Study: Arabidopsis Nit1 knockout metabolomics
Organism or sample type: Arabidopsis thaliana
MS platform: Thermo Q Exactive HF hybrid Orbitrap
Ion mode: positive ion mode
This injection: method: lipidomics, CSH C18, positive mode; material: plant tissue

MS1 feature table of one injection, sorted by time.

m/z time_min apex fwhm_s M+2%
711.6067 10.50 4.6e6 4 11
905.7586 10.50 3.4e6 5 21
689.6252 10.50 1.4e6 3 15
996.8974 10.50 9.9e5 3 -
311.2739 10.50 5.9e5 3 -
970.8855 10.50 5.7e5 2 -
947.7477 10.50 5.7e5 4 -
327.3050 10.51 7.6e5 3 -
217.1952 10.51 7.5e5 3 -
784.5492 10.51 5.5e5 3 -
685.5907 10.53 4.3e6 4 11
203.1797 10.53 1.3e6 3 -
299.2738 10.53 1.1e6 3 -
279.2321 10.53 9.9e5 3 -
245.2270 10.53 6.4e5 3 -
339.3052 10.53 6.2e5 3 -
205.1956 10.53 5.9e5 3 -
399.3993 10.53 5.6e5 4 -
693.6388 10.53 5.6e5 4 -
395.3679 10.53 5.5e5 4 -
271.2426 10.53 5.3e5 4 -
413.8018 10.53 5.2e5 5 -
694.6512 10.54 3.4e6 4 13
699.6066 10.54 1.4e6 5 8
219.2111 10.54 5.8e5 4 -
677.6245 10.54 5.3e5 3 -
141.0006 10.55 4.5e6 35 -
214.1021 10.55 1.4e6 26 -
952.8345 10.56 4.7e6 5 -
954.8409 10.56 1.2e6 6 -
953.8377 10.59 3.1e6 5 -
957.7898 10.59 1.6e6 5 -
885.7478 10.59 1.1e6 3 25
679.6188 10.59 6.8e5 5 -
413.2668 10.59 1.9e6 7 -
698.6829 10.59 1.2e6 3 19
216.9231 10.59 6.4e5 8 -
613.5723 10.59 5.7e5 3 -
790.7450 10.61 1.8e6 5 17
795.7006 10.61 6.4e5 4 -
409.3835 10.64 2.0e6 3 -
302.1449 10.64 1.5e6 7 -
821.7162 10.64 7.9e5 3 10
816.7610 10.64 1.9e6 3 22
749.6245 10.65 1.3e6 3 18
782.7610 10.65 1.2e6 3 15
787.7163 10.65 8.1e5 3 -
978.8505 10.65 6.1e5 3 -
1022.8918 10.66 3.5e6 5 34
847.7317 10.66 2.6e6 4 19
1027.8467 10.66 1.5e6 3 31
784.5501 10.66 1.1e6 5 20
392.7786 10.66 8.7e5 5 -
410.7786 10.66 8.6e5 5 -
425.8022 10.67 6.1e5 6 -
233.1125 10.67 7.0e5 66 -
130.1615 10.67 5.4e5 20 -
147.1171 10.70 7.0e5 5 -
677.6249 10.70 6.5e5 6 -
203.1797 10.70 5.4e5 5 -
1075.0039 10.71 1.2e6 4 -
279.1529 10.71 1.0e6 7 -
285.2581 10.71 1.0e6 5 -
257.2267 10.71 9.5e5 4 -
175.1487 10.71 9.1e5 5 -
161.1326 10.71 8.8e5 4 -
243.2112 10.71 8.6e5 4 -
135.1170 10.71 6.4e5 4 -
327.3050 10.71 5.3e5 8 -
149.1328 10.71 5.2e5 5 -
173.6595 10.72 1.1e6 5 -
173.6644 10.72 7.1e5 5 -
173.9103 10.72 6.3e5 4 -
721.6623 10.72 5.1e5 4 -
1074.0001 10.73 1.4e6 4 -
715.5804 10.73 1.1e6 5 12
299.2737 10.73 9.7e5 4 -
562.5359 10.73 8.3e5 8 -
778.7447 10.74 2.0e6 3 17
795.6997 10.74 8.6e5 3 -
613.5715 10.75 7.1e5 3 -
393.2913 10.75 6.0e5 7 -
997.7997 10.76 2.0e6 9 -
747.6093 10.76 1.6e6 4 -
885.7476 10.76 1.1e6 3 -
850.7873 10.76 7.4e5 4 25
824.7712 10.76 5.5e5 3 -
747.6814 10.76 5.2e5 6 -
808.5501 10.76 5.2e5 5 -
395.3678 10.77 9.3e5 10 -
411.3995 10.78 6.1e5 6 -
738.7136 10.78 5.4e5 4 -
856.7914 10.78 5.1e5 4 17
907.7740 10.81 3.5e6 4 19
876.8032 10.81 2.2e6 6 -
409.3835 10.81 1.6e6 6 -
214.1019 10.81 1.3e6 17 -
749.6959 10.81 6.0e5 5 -
881.7559 10.82 6.5e5 6 -
830.7764 10.84 3.2e6 4 21
